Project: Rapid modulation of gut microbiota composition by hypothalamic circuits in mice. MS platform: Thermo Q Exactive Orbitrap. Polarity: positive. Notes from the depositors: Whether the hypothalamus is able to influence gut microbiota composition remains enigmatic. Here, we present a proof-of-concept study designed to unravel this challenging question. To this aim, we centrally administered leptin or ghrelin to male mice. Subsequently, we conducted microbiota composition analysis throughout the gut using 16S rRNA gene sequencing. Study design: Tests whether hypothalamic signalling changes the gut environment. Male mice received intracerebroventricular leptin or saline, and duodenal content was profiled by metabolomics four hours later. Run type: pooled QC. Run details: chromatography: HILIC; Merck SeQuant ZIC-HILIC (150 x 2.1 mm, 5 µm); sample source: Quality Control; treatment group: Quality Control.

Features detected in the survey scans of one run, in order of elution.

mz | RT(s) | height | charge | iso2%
304.1322 | 148 | 1.1e5 | - | -
388.1530 | 148 | 1.1e5 | - | -
557.3614 | 148 | 8.4e4 | - | -
287.1598 | 148 | 7.9e4 | - | -
383.2284 | 148 | 6.2e4 | - | -
463.2220 | 148 | 5.3e4 | - | -
564.3583 | 148 | 5.1e4 | - | -
123.0854 | 151 | 7.8e5 | - | -
256.1288 | 151 | 3.5e5 | - | -
185.0919 | 151 | 1.2e5 | - | -
434.2378 | 151 | 1.0e5 | - | -
98.0712 | 151 | 7.3e4 | - | -
276.1440 | 151 | 3.8e4 | - | -
170.0808 | 155 | 1.3e6 | - | -
529.2937 | 155 | 7.1e5 | 1 | -
484.3125 | 155 | 3.5e5 | 1 | -
147.0763 | 155 | 2.9e5 | - | -
524.3436 | 155 | 2.8e5 | - | -
129.0657 | 155 | 1.7e5 | - | -
431.2495 | 155 | 1.5e5 | - | -
540.3381 | 155 | 1.2e5 | 1 | -
223.1690 | 155 | 7.8e4 | - | -
770.5685 | 155 | 6.7e4 | 1 | -
573.3558 | 155 | 5.0e4 | - | -
626.3880 | 155 | 4.6e4 | - | -
566.5494 | 155 | 3.1e4 | - | -
403.2181 | 158 | 1.4e6 | 1 | -
130.1590 | 158 | 1.3e6 | - | -
118.0861 | 158 | 7.9e5 | - | -
189.0868 | 158 | 6.6e5 | - | -
371.2283 | 158 | 6.5e5 | 1 | -
512.3073 | 158 | 5.0e5 | - | -
292.1207 | 158 | 4.2e5 | - | -
276.1008 | 158 | 4.0e5 | - | -
171.0843 | 158 | 3.8e5 | - | -
788.5429 | 158 | 3.5e5 | 1 | -
344.2175 | 158 | 3.2e5 | - | -
321.1110 | 158 | 3.1e5 | - | -
769.4808 | 158 | 2.1e5 | - | -
226.1434 | 158 | 1.9e5 | - | -
790.5580 | 158 | 1.9e5 | 1 | -
442.2652 | 158 | 1.9e5 | 1 | -
146.0269 | 158 | 1.6e5 | - | -
114.0549 | 158 | 1.5e5 | - | -
375.1686 | 158 | 1.4e5 | - | -
173.0847 | 158 | 1.4e5 | - | -
139.0501 | 158 | 1.2e5 | - | -
118.0684 | 158 | 1.2e5 | - | -
303.1545 | 158 | 1.1e5 | - | -
318.1654 | 158 | 1.1e5 | - | -
534.3086 | 158 | 1.0e5 | - | -
742.5376 | 158 | 1.0e5 | - | -
202.1073 | 158 | 9.5e4 | - | -
344.1809 | 158 | 9.4e4 | - | -
284.1601 | 158 | 9.0e4 | - | -
315.1368 | 158 | 6.5e4 | - | -
174.1487 | 158 | 6.3e4 | - | -
417.1803 | 158 | 4.9e4 | - | -
71.0604 | 158 | 4.5e4 | - | -
461.2594 | 158 | 4.2e4 | - | -
128.0818 | 158 | 4.1e4 | - | -
443.2496 | 158 | 3.6e4 | - | -
154.0498 | 158 | 3.1e4 | - | -
513.2973 | 161 | 2.7e5 | 1 | -
411.2596 | 161 | 1.7e5 | - | -
150.0772 | 161 | 1.2e5 | - | -
340.2588 | 161 | 1.1e5 | - | -
666.3840 | 161 | 9.5e4 | 1 | -
282.0824 | 161 | 7.5e4 | - | -
628.4036 | 161 | 6.6e4 | - | -
309.0747 | 161 | 6.5e4 | - | -
744.5520 | 161 | 6.0e4 | - | -
106.0521 | 161 | 5.7e4 | - | -
348.1832 | 161 | 5.1e4 | - | -
529.3284 | 161 | 4.8e4 | - | -
328.1036 | 161 | 4.8e4 | - | -
95.0578 | 161 | 4.3e4 | - | -
151.0613 | 165 | 1.4e6 | - | -
102.0913 | 165 | 8.3e5 | - | -
152.0540 | 165 | 2.5e5 | - | -
132.0477 | 165 | 1.4e5 | - | -
746.5683 | 165 | 1.4e5 | 1 | -
430.2943 | 165 | 1.4e5 | - | -
360.1759 | 165 | 5.4e4 | - | -
80.0368 | 165 | 4.2e4 | - | -
234.1333 | 165 | 3.3e4 | - | -
416.2132 | 168 | 1.1e6 | 1 | -
144.9820 | 168 | 1.0e6 | - | -
74.0964 | 168 | 9.7e5 | - | -
130.0498 | 168 | 6.6e5 | - | -
84.0573 | 168 | 5.9e5 | 1 | -
510.3279 | 168 | 5.0e5 | 1 | -
433.2402 | 168 | 4.9e5 | - | -
294.2058 | 168 | 4.8e5 | - | -
498.3246 | 168 | 3.5e5 | 1 | -
67.0418 | 168 | 3.2e5 | - | -
300.1913 | 168 | 3.2e5 | - | -
447.2593 | 168 | 2.6e5 | - | -
316.1862 | 168 | 2.4e5 | - | -
245.0950 | 168 | 2.3e5 | - | -
718.5372 | 168 | 2.2e5 | 1 | -
83.0404 | 168 | 2.2e5 | - | -
335.2115 | 168 | 2.2e5 | - | -
189.1232 | 168 | 2.0e5 | - | -
350.1704 | 168 | 1.7e5 | - | -
438.2691 | 168 | 1.3e5 | - | -
346.1965 | 168 | 1.2e5 | - | -
308.2216 | 168 | 1.0e5 | - | -
388.2071 | 168 | 1.0e5 | - | -
171.0762 | 168 | 8.4e4 | - | -
540.5342 | 168 | 5.5e4 | - | -
83.0686 | 168 | 5.1e4 | - | -
380.1920 | 168 | 4.7e4 | - | -
243.1335 | 168 | 4.6e4 | - | -
222.1486 | 168 | 3.6e4 | - | -
325.2115 | 171 | 1.2e6 | - | -
482.2932 | 171 | 1.2e6 | 1 | -
290.1163 | 171 | 9.0e5 | 1 | -
184.0602 | 171 | 6.9e5 | 1 | -
661.3547 | 171 | 5.7e5 | 1 | -
229.1179 | 171 | 4.5e5 | 1 | -
114.0371 | 171 | 3.9e5 | - | -
116.0527 | 171 | 3.8e5 | - | -
201.1231 | 171 | 3.3e5 | - | -
428.2495 | 171 | 2.9e5 | - | -
627.3680 | 171 | 2.0e5 | 1 | -
175.1073 | 171 | 1.5e5 | - | -
431.2317 | 171 | 1.5e5 | - | -
518.2810 | 171 | 1.1e5 | - | -
199.1076 | 171 | 9.3e4 | - | -
212.0914 | 171 | 8.4e4 | - | -
403.1993 | 171 | 8.0e4 | - | -
462.2326 | 171 | 6.3e4 | - | -
144.1382 | 171 | 6.1e4 | - | -
327.1658 | 171 | 5.5e4 | - | -
136.1120 | 171 | 5.5e4 | - | -
70.0652 | 171 | 4.6e4 | - | -
199.1804 | 171 | 4.1e4 | - | -
139.0865 | 171 | 4.1e4 | - | -
112.0756 | 171 | 4.0e4 | - | -
146.1175 | 171 | 3.2e4 | - | -
675.3336 | 174 | 4.3e5 | 1 | -
162.0490 | 174 | 3.5e5 | - | -
163.0558 | 174 | 3.1e5 | - | -
326.1340 | 174 | 2.8e5 | - | -
327.1003 | 174 | 2.7e5 | - | -
165.0619 | 174 | 2.5e5 | - | -
162.0020 | 174 | 2.3e5 | - | -
122.0269 | 174 | 2.1e5 | - | -
203.1025 | 174 | 1.9e5 | - | -
97.0759 | 174 | 1.4e5 | - | -
101.0709 | 174 | 1.2e5 | - | -
162.0453 | 174 | 1.1e5 | - | -
99.0262 | 174 | 1.0e5 | - | -
112.0869 | 174 | 9.0e4 | - | -
148.0417 | 174 | 7.7e4 | - | -
136.0868 | 174 | 7.3e4 | - | -
140.0817 | 174 | 5.9e4 | - | -
203.0846 | 174 | 4.8e4 | - | -
87.0552 | 174 | 4.4e4 | - | -
154.0975 | 174 | 3.2e4 | - | -
500.2484 | 178 | 1.3e6 | 1 | -
371.1917 | 178 | 1.8e5 | - | -
382.4398 | 178 | 1.2e5 | - | -
468.2814 | 178 | 4.0e4 | - | -
189.0802 | 178 | 3.0e4 | - | -
100.0756 | 181 | 1.1e6 | - | -
102.0912 | 181 | 9.3e5 | - | -
233.1128 | 181 | 6.7e5 | - | -
272.1600 | 181 | 6.1e5 | - | -
210.1485 | 181 | 4.1e5 | - | -
215.1024 | 181 | 3.5e5 | - | -
343.1969 | 181 | 2.7e5 | - | -
120.0654 | 181 | 2.5e5 | - | -
406.1700 | 181 | 1.7e5 | - | -
317.1887 | 181 | 1.4e5 | - | -
375.1292 | 181 | 1.4e5 | - | -
138.0661 | 181 | 1.3e5 | - | -
147.0763 | 181 | 1.1e5 | - | -
264.0532 | 181 | 1.1e5 | - | -
417.2321 | 181 | 7.0e4 | - | -
106.0523 | 181 | 6.9e4 | - | -
460.2184 | 181 | 6.2e4 | - | -
198.0759 | 181 | 6.1e4 | - | -
84.0807 | 184 | 1.3e6 | - | -
96.0636 | 184 | 4.3e5 | - | -
286.1758 | 184 | 2.1e5 | - | -
126.0548 | 184 | 1.2e5 | - | -
531.3416 | 184 | 7.3e4 | - | -
458.2597 | 184 | 6.9e4 | - | -
360.3614 | 188 | 1.4e6 | - | -
137.0457 | 188 | 7.1e5 | - | -
84.0573 | 188 | 6.8e5 | - | -
67.0417 | 188 | 4.0e5 | - | -
318.3152 | 188 | 3.9e5 | - | -
537.2980 | 188 | 6.8e4 | - | -
514.2829 | 191 | 1.4e6 | 1 | -
76.0736 | 191 | 1.1e6 | - | -
496.2718 | 191 | 1.0e6 | 1 | 5
83.0628 | 191 | 8.7e5 | - | -
